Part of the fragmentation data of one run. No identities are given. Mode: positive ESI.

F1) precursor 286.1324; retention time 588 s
286.134 , 11
273.112 , 6
272.116 , 100
272.048 , 4
254.107 , 28
240.932 , 8
230.956 , 3
224.748 , 2
84.959 , 12

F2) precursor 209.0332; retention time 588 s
181.005 , 4
177.008 , 5
162.997 , 29
149.011 , 2
144.990 , 10
120.981 , 3
116.998 , 2
102.970 , 15
100.958 , 2
98.986 , 5
84.960 , 100

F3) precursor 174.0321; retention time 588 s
174.032 , 6
161.010 , 39
160.963 , 7
160.014 , 100
159.015 , 11
157.998 , 6
145.998 , 7
142.950 , 4
132.979 , 5
132.081 , 9
131.982 , 10
130.982 , 5
118.963 , 4
117.966 , 6
116.966 , 6
114.964 , 7
98.959 , 19
81.945 , 4

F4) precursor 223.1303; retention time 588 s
223.132 , 100
195.974 , 6
191.978 , 6
191.104 , 53
191.025 , 16
181.988 , 8
177.994 , 11
177.964 , 33
163.977 , 33
163.028 , 16
162.995 , 13
149.961 , 13
149.024 , 9
145.966 , 31
127.956 , 11
105.934 , 11
90.947 , 6
84.959 , 34

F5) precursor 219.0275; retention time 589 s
219.024 , 16
206.011 , 2
205.055 , 3
205.011 , 100
203.143 , 3
200.925 , 3
191.059 , 4
190.994 , 18
189.016 , 3
187.000 , 13
178.055 , 4
177.090 , 4
175.001 , 18
173.014 , 3
172.983 , 3
156.990 , 4
84.959 , 5

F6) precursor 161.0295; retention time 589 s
159.013 , 24
147.041 , 11
147.017 , 10
146.994 , 12
146.974 , 19
133.063 , 5
133.025 , 20
132.958 , 22
129.030 , 93
127.035 , 44
119.017 , 9
116.966 , 6
115.014 , 100
114.948 , 16
113.019 , 15
103.940 , 4
96.937 , 22
88.021 , 4

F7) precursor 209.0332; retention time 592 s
181.006 , 4
177.009 , 5
162.999 , 27
149.012 , 3
144.990 , 9
120.981 , 4
116.998 , 3
102.970 , 15
101.987 , 2
100.958 , 2
98.987 , 5
84.960 , 100

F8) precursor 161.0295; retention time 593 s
159.013 , 20
147.041 , 11
147.017 , 10
146.993 , 11
146.974 , 17
133.062 , 5
133.025 , 18
132.958 , 22
130.982 , 4
129.030 , 88
127.034 , 40
119.016 , 8
116.965 , 6
115.014 , 100
114.948 , 14
113.019 , 15
96.938 , 22
88.022 , 4

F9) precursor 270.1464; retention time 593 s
270.142 , 19
260.156 , 3
257.125 , 2
256.905 , 5
256.122 , 100
254.106 , 6
242.914 , 3
242.042 , 2
238.110 , 13
236.095 , 3
228.910 , 5
228.090 , 2
224.966 , 3
210.898 , 3
200.914 , 3
84.959 , 6

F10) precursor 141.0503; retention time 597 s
130.982 , 5
127.034 , 100
126.938 , 6
123.056 , 7
113.019 , 92
99.004 , 6
96.963 , 15
95.086 , 8
95.008 , 7
82.947 , 8
80.945 , 5
75.100 , 14

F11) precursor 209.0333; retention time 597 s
181.005 , 3
177.008 , 5
162.998 , 28
149.013 , 3
144.990 , 10
120.981 , 4
116.998 , 2
102.970 , 15
100.958 , 2
98.987 , 6
84.960 , 100

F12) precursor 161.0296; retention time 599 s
159.013 , 20
147.042 , 14
147.017 , 10
146.994 , 9
146.974 , 22
133.063 , 5
133.025 , 19
132.958 , 24
130.982 , 4
129.030 , 100
127.035 , 45
119.019 , 7
116.966 , 6
115.015 , 100
114.948 , 17
113.019 , 14
96.938 , 23
88.022 , 4

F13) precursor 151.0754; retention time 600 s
136.990 , 14
123.044 , 5
122.974 , 18
119.019 , 24
118.979 , 23
104.963 , 100
102.948 , 17
101.008 , 8
90.948 , 11
88.968 , 31
86.993 , 5
86.964 , 5
86.954 , 26
84.960 , 9
74.953 , 6
72.937 , 17
68.982 , 6
56.943 , 8

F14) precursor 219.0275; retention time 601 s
219.031 , 13
206.011 , 2
205.056 , 3
205.011 , 100
203.144 , 4
200.927 , 2
191.060 , 3
190.994 , 18
189.017 , 2
186.999 , 14
175.001 , 18
173.015 , 3
172.986 , 4
156.991 , 4
141.001 , 3
84.959 , 6

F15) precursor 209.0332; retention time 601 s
181.006 , 4
177.009 , 5
162.998 , 29
149.012 , 3
144.990 , 9
120.981 , 4
116.998 , 2
102.970 , 15
98.986 , 5
84.960 , 100

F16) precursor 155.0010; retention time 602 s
141.013 , 56
140.940 , 3
127.034 , 10
123.003 , 9
122.975 , 2
122.929 , 2
113.019 , 100
111.023 , 2
108.959 , 8
106.944 , 8
99.003 , 11
95.008 , 6
90.903 , 4
80.993 , 3
60.081 , 6

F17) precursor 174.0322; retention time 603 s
174.032 , 6
161.010 , 36
160.964 , 5
160.014 , 100
159.015 , 11
157.998 , 6
145.998 , 7
132.979 , 5
132.081 , 11
131.982 , 10
130.982 , 6
118.963 , 3
118.065 , 4
117.966 , 7
116.966 , 5
114.964 , 8
98.959 , 19
81.945 , 4

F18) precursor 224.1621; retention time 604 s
224.164 , 100
210.951 , 6
195.976 , 4
191.982 , 4
181.990 , 4
178.966 , 5
178.000 , 11
177.963 , 19
163.976 , 20
159.983 , 7
159.955 , 4
149.962 , 7
145.967 , 24
132.958 , 5
127.957 , 7
105.935 , 8
90.948 , 5
84.960 , 5

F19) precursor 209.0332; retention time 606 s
181.007 , 3
177.007 , 5
162.997 , 27
149.012 , 3
144.990 , 9
120.981 , 4
116.997 , 3
102.970 , 15
100.959 , 2
98.987 , 5
84.960 , 100

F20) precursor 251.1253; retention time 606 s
251.124 , 100
237.989 , 5
236.991 , 45
222.975 , 6
220.994 , 8
219.051 , 18
218.980 , 28
207.979 , 6
206.979 , 69
205.008 , 17
204.967 , 4
192.963 , 10
191.058 , 3
188.968 , 26
174.952 , 5
141.000 , 6
98.984 , 19
84.959 , 5

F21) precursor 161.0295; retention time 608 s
159.013 , 18
147.041 , 12
147.017 , 10
146.993 , 9
146.971 , 18
133.065 , 4
133.025 , 19
132.959 , 21
129.030 , 94
127.035 , 42
119.950 , 4
119.016 , 7
116.965 , 5
115.015 , 100
114.948 , 14
113.019 , 13
96.938 , 25
88.022 , 4

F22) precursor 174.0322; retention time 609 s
174.032 , 7
161.010 , 39
160.964 , 6
160.014 , 100
159.015 , 11
157.999 , 7
145.998 , 7
142.949 , 4
132.978 , 4
132.081 , 11
131.982 , 11
130.982 , 6
118.963 , 4
117.966 , 7
116.966 , 6
114.964 , 8
98.959 , 20
81.945 , 4

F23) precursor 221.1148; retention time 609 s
221.115 , 100
207.053 , 4
207.011 , 8
206.930 , 3
204.068 , 3
203.104 , 5
203.064 , 46
192.986 , 8
189.044 , 4
180.037 , 6
175.030 , 9
174.998 , 4
170.084 , 9
144.082 , 5
106.086 , 24
105.034 , 3
90.977 , 65
84.960 , 19

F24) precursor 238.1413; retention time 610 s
238.144 , 100
232.253 , 4
225.043 , 7
224.972 , 22
223.976 , 17
210.958 , 7
207.099 , 5
205.963 , 5
194.960 , 4
193.966 , 10
90.976 , 6
84.960 , 9

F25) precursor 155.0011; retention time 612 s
141.013 , 53
140.941 , 3
127.034 , 10
123.003 , 8
122.974 , 2
113.019 , 100
111.023 , 2
108.959 , 9
106.943 , 8
99.003 , 10
95.008 , 5
90.903 , 4
80.993 , 3
60.081 , 6

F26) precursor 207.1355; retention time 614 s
207.137 , 100
193.972 , 8
192.968 , 30
179.957 , 9
178.957 , 44
177.958 , 7
175.027 , 10
165.008 , 14
164.978 , 22
163.977 , 6
160.960 , 34
146.994 , 9
146.968 , 25
145.964 , 8
142.949 , 23
102.970 , 7
98.960 , 41
84.960 , 36

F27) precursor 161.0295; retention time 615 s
159.013 , 18
147.044 , 10
147.017 , 8
146.993 , 10
146.974 , 17
133.063 , 5
133.025 , 20
132.958 , 23
129.030 , 94
127.034 , 47
119.951 , 4
119.019 , 6
116.965 , 6
115.015 , 100
114.948 , 15
113.019 , 16
96.938 , 19
88.022 , 4

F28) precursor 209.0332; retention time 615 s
181.005 , 3
177.008 , 5
162.996 , 26
149.012 , 2
144.985 , 8
120.981 , 4
116.997 , 3
102.970 , 15
100.959 , 3
98.987 , 4
84.960 , 100

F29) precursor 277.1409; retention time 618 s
277.138 , 100
263.062 , 5
262.986 , 3
262.926 , 4
259.085 , 3
249.060 , 2
245.076 , 17
235.035 , 25
231.052 , 6
203.104 , 4
203.064 , 24
202.053 , 3
173.077 , 2
165.048 , 5
123.041 , 5
84.959 , 6

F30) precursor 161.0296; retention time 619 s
159.013 , 16
147.041 , 13
147.016 , 8
146.994 , 8
146.971 , 17
133.063 , 5
133.025 , 19
132.958 , 24
129.030 , 90
127.035 , 43
119.951 , 4
119.016 , 7
116.966 , 4
115.015 , 100
114.948 , 13
113.019 , 15
96.938 , 20
88.021 , 4

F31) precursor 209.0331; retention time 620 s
181.005 , 4
177.007 , 5
162.997 , 26
149.011 , 3
144.990 , 8
120.981 , 3
116.998 , 2
102.970 , 15
100.958 , 2
98.987 , 5
84.960 , 100

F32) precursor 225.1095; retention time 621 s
225.108 , 100
211.014 , 8
210.950 , 32
193.124 , 24
179.109 , 6
178.967 , 19
165.090 , 8
164.979 , 15
160.957 , 13
150.967 , 12
146.967 , 16
134.094 , 5
132.959 , 19
132.903 , 30
128.959 , 7
84.959 , 28

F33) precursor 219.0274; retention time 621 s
219.031 , 14
206.011 , 3
205.056 , 3
205.011 , 100
203.144 , 4
191.061 , 4
190.994 , 19
189.017 , 2
187.000 , 18
176.979 , 2
175.002 , 15
173.015 , 3
172.986 , 4
156.990 , 4
141.001 , 12
95.050 , 2
84.959 , 6
53.039 , 3

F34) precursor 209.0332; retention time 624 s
181.004 , 3
177.008 , 5
162.998 , 27
149.013 , 3
144.990 , 9
120.981 , 4
116.998 , 2
102.970 , 15
100.958 , 3
98.987 , 5
84.960 , 100

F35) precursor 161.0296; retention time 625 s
159.013 , 14
147.041 , 12
147.017 , 9
146.993 , 8
146.973 , 16
133.062 , 5
133.025 , 19
132.958 , 20
129.030 , 96
127.034 , 43
119.950 , 4
119.016 , 8
116.966 , 5
115.014 , 100
114.949 , 15
113.019 , 15
97.004 , 4
96.937 , 20

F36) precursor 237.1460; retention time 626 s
223.976 , 14
222.975 , 100
218.980 , 11
208.961 , 36
206.982 , 24
205.011 , 30
204.965 , 36
204.929 , 7
192.964 , 75
190.997 , 42
190.952 , 17
179.106 , 21
177.089 , 7
174.955 , 20
163.002 , 9
137.098 , 7
90.977 , 21
84.960 , 25

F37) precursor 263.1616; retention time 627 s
263.165 , 100
249.101 , 19
248.965 , 7
248.907 , 6
238.918 , 2
234.962 , 13
231.091 , 12
221.108 , 2
220.907 , 2
216.951 , 14
210.924 , 3
203.095 , 5
203.025 , 2
192.910 , 8
174.899 , 5
102.971 , 3
84.960 , 26
56.965 , 2

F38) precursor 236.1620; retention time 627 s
236.164 , 100
222.974 , 69
221.979 , 13
208.961 , 24
208.057 , 9
206.980 , 11
205.012 , 21
204.964 , 21
192.964 , 44
190.996 , 28
190.954 , 9
190.048 , 6
179.108 , 14
174.955 , 14
172.988 , 7
163.001 , 8
90.976 , 18
84.960 , 14

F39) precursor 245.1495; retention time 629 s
245.150 , 100
231.969 , 14
231.053 , 8
219.931 , 7
217.954 , 30
217.032 , 5
213.959 , 17
213.088 , 3
213.001 , 3
203.939 , 12
201.922 , 27
199.943 , 15
198.988 , 7
185.926 , 6
183.912 , 51
168.926 , 3
157.097 , 10
84.959 , 5

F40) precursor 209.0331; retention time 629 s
181.005 , 3
177.011 , 5
162.997 , 26
149.011 , 3
144.990 , 9
120.980 , 4
116.998 , 2
102.970 , 15
100.958 , 2
98.986 , 5
84.960 , 100

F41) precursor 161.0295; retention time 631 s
159.013 , 13
147.041 , 12
147.016 , 11
146.993 , 6
146.971 , 17
133.064 , 4
133.025 , 20
132.958 , 20
129.030 , 97
127.035 , 43
119.016 , 6
116.964 , 4
115.014 , 100
114.948 , 13
113.019 , 15
97.004 , 4
96.938 , 19
88.022 , 4

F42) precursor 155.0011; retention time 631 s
141.013 , 55
140.941 , 3
127.034 , 11
123.003 , 8
122.975 , 2
113.019 , 100
111.023 , 2
108.959 , 10
106.943 , 9
99.003 , 10
95.008 , 5
90.903 , 3
80.993 , 3
60.081 , 7

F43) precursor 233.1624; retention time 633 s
233.162 , 100
219.028 , 41
205.009 , 19
204.966 , 3
201.017 , 8
190.992 , 2
189.017 , 16
187.031 , 2
186.999 , 3
186.967 , 2
175.002 , 8
173.013 , 2
172.950 , 4
171.007 , 3
156.991 , 2
154.942 , 2
84.959 , 4
60.081 , 3

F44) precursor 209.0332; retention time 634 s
181.004 , 4
177.007 , 5
162.996 , 25
149.011 , 3
144.990 , 8
120.981 , 3
116.998 , 2
102.970 , 15
100.958 , 3
98.986 , 4
84.960 , 100

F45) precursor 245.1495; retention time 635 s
245.150 , 100
231.969 , 15
231.050 , 8
221.067 , 6
219.932 , 7
217.954 , 29
217.033 , 3
213.959 , 13
203.938 , 10
203.058 , 23
201.922 , 24
199.943 , 14
198.986 , 7
185.927 , 5
185.050 , 4
183.912 , 48
157.097 , 11
84.960 , 5

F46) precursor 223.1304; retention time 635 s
223.133 , 100
191.104 , 24
191.024 , 17
181.988 , 9
177.994 , 17
177.963 , 38
167.972 , 11
165.089 , 8
163.976 , 41
163.028 , 18
159.982 , 14
149.962 , 15
149.023 , 9
145.966 , 42
127.956 , 14
105.935 , 10
90.948 , 9
84.960 , 35

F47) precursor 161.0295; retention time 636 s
159.013 , 15
147.040 , 10
147.016 , 11
146.993 , 5
146.971 , 17
133.063 , 4
133.025 , 18
132.958 , 20
129.030 , 91
127.034 , 42
119.951 , 4
119.016 , 7
116.966 , 4
115.014 , 100
114.948 , 14
113.019 , 13
97.004 , 4
96.937 , 18

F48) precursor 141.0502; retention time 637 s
127.034 , 100
125.039 , 7
123.054 , 6
116.964 , 4
113.019 , 83
96.962 , 16
95.008 , 7
92.993 , 4
82.947 , 7
75.100 , 12

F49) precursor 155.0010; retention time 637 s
141.013 , 56
140.941 , 3
127.034 , 10
123.003 , 8
113.019 , 100
111.023 , 2
108.959 , 9
106.944 , 9
99.003 , 11
95.008 , 7
90.903 , 3
80.993 , 3
60.081 , 8

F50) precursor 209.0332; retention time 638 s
181.004 , 4
177.008 , 6
162.996 , 31
149.012 , 3
144.990 , 10
134.997 , 2
120.980 , 4
116.997 , 3
102.970 , 15
100.959 , 2
98.987 , 4
84.960 , 100

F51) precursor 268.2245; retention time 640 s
268.227 , 100
255.088 , 1
255.030 , 1
254.031 , 1
240.910 , 4
240.019 , 2
236.162 , 1
226.046 , 1
223.081 , 1
222.978 , 2
222.903 , 3
209.066 , 1
165.048 , 13
133.065 , 13
105.070 , 3
90.977 , 2
84.960 , 2
67.052 , 1

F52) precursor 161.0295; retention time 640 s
159.013 , 13
147.041 , 12
147.016 , 11
146.993 , 6
146.971 , 17
133.025 , 21
132.958 , 20
129.030 , 94
127.034 , 42
119.016 , 6
116.965 , 4
115.014 , 100
114.948 , 13
113.019 , 15
102.948 , 4
97.004 , 4
96.938 , 19
88.021 , 3

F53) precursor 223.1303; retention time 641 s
223.134 , 100
195.976 , 9
191.982 , 13
191.103 , 29
191.024 , 21
177.995 , 19
177.964 , 46
163.977 , 45
163.028 , 25
162.993 , 14
159.983 , 13
149.962 , 20
149.024 , 12
145.966 , 43
127.957 , 13
105.935 , 13
90.947 , 11
84.960 , 35

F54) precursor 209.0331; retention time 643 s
181.006 , 4
177.008 , 5
162.998 , 28
162.960 , 2
149.012 , 2
144.990 , 8
120.980 , 4
116.998 , 2
102.970 , 15
100.958 , 3
98.987 , 5
84.960 , 100

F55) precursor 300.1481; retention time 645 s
300.148 , 9
287.135 , 6
286.132 , 100
269.124 , 2
268.121 , 33
250.111 , 3

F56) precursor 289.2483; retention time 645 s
275.113 , 4
260.938 , 10
257.108 , 17
256.944 , 4
243.931 , 3
243.090 , 4
242.929 , 35
234.923 , 3
229.113 , 8
224.919 , 4
220.934 , 11
216.914 , 3
214.932 , 2
200.918 , 4
90.977 , 24
84.960 , 12
60.081 , 100

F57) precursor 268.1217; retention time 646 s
254.924 , 32
253.921 , 42
250.110 , 41
242.145 , 30
240.908 , 100
236.162 , 76
222.900 , 56
221.979 , 27
136.061 , 24
90.976 , 55
84.960 , 66

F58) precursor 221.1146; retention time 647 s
221.114 , 25
207.054 , 6
207.011 , 7
203.064 , 66
192.986 , 13
189.085 , 4
189.043 , 5
180.034 , 10
175.029 , 12
174.995 , 5
170.083 , 13
169.075 , 5
163.030 , 3
144.081 , 6
106.086 , 33
102.969 , 4
90.977 , 100
84.960 , 28

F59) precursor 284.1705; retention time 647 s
284.167 , 12
271.154 , 10
271.093 , 2
270.221 , 3
270.154 , 100
256.882 , 5
255.881 , 3
253.145 , 3
253.070 , 3
252.145 , 18
242.932 , 4
238.945 , 4
217.140 , 6
214.124 , 2
207.853 , 2
84.959 , 12

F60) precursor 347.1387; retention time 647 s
333.850 , 5
333.125 , 31
315.193 , 7
315.113 , 100
305.145 , 12
301.098 , 14
287.135 , 61
286.134 , 12
284.094 , 8
283.090 , 14
281.071 , 18
269.127 , 17
269.068 , 9
227.063 , 6
132.959 , 7
125.962 , 5
90.948 , 6
80.948 , 6

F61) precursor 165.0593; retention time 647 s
134.996 , 6
121.016 , 5
120.981 , 3
120.020 , 9
116.986 , 7
106.964 , 9
105.965 , 3
104.963 , 2
104.948 , 9
102.970 , 13
91.939 , 2
84.960 , 100

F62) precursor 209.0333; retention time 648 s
181.005 , 4
177.008 , 5
162.997 , 26
144.990 , 9
120.981 , 4
116.997 , 3
102.970 , 14
100.958 , 3
98.986 , 5
84.960 , 100

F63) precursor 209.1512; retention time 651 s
209.154 , 6
181.005 , 3
177.008 , 5
162.996 , 25
149.012 , 2
144.989 , 7
144.985 , 7
135.080 , 14
120.981 , 3
116.997 , 2
102.970 , 15
100.959 , 3
98.987 , 4
84.960 , 100

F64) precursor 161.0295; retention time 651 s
159.013 , 14
147.040 , 13
147.016 , 8
146.993 , 6
146.971 , 18
133.063 , 4
133.025 , 18
132.958 , 19
129.030 , 96
127.035 , 43
119.950 , 4
119.016 , 6
116.966 , 4
115.015 , 100
114.949 , 14
113.019 , 14
97.005 , 3
96.938 , 19

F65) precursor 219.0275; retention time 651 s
219.030 , 12
205.055 , 3
205.012 , 100
204.979 , 2
203.144 , 4
201.128 , 3
191.058 , 3
190.995 , 21
189.016 , 4
187.000 , 17
175.001 , 16
173.014 , 3
172.985 , 3
156.991 , 3
141.001 , 11
95.050 , 3
84.959 , 6
53.039 , 5

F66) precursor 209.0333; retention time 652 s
181.008 , 2
177.006 , 3
162.995 , 21
162.959 , 2
144.985 , 9
135.080 , 7
116.998 , 2
102.970 , 11
100.958 , 3
98.987 , 5
84.960 , 100

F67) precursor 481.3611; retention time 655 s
416.098 , 3
415.979 , 3
286.114 , 3
269.191 , 6
268.257 , 3
268.188 , 97
268.121 , 4
256.952 , 3
237.165 , 7
236.162 , 100

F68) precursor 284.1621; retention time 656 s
284.160 , 15
274.169 , 3
271.141 , 7
270.137 , 100
268.124 , 8
256.883 , 5
252.126 , 15
250.114 , 3
242.924 , 2
240.130 , 2
238.948 , 5
84.959 , 7

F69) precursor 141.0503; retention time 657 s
127.034 , 100
123.056 , 7
113.019 , 81
98.942 , 4
96.962 , 11
95.086 , 5
95.007 , 9
75.100 , 6
60.075 , 4

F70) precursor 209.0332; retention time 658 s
181.004 , 4
177.009 , 5
162.997 , 27
149.012 , 3
144.990 , 8
120.980 , 4
116.998 , 2
116.985 , 2
102.970 , 16
100.958 , 2
98.987 , 4
84.960 , 100

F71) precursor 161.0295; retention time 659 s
159.013 , 11
147.041 , 11
147.017 , 10
146.994 , 4
146.972 , 18
133.100 , 4
133.025 , 20
132.958 , 22
129.030 , 92
127.035 , 44
119.951 , 4
119.085 , 6
119.016 , 7
115.015 , 100
114.948 , 13
113.019 , 14
97.003 , 4
96.938 , 20

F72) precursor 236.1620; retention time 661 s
236.163 , 100
222.975 , 20
208.959 , 9
208.058 , 3
206.979 , 4
205.012 , 6
204.965 , 7
204.071 , 4
192.963 , 11
192.071 , 4
191.064 , 3
190.997 , 10
190.957 , 3
189.049 , 5
174.951 , 3
172.115 , 4
90.976 , 6
84.959 , 6

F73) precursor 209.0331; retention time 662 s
181.005 , 4
177.008 , 5
162.996 , 27
162.959 , 2
149.013 , 2
144.990 , 8
120.981 , 4
116.998 , 2
102.970 , 14
100.959 , 3
98.986 , 5
84.960 , 100

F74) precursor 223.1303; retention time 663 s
223.133 , 100
191.102 , 24
191.024 , 25
181.988 , 9
177.994 , 18
177.963 , 43
167.970 , 11
163.977 , 55
163.028 , 21
162.995 , 10
159.981 , 17
149.961 , 17
149.023 , 22
145.966 , 52
127.956 , 19
105.935 , 13
90.948 , 11
84.960 , 40

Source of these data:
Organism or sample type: Mus musculus
Acquired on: Q Exactive HF
Sample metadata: material: pancreatic islets
Study: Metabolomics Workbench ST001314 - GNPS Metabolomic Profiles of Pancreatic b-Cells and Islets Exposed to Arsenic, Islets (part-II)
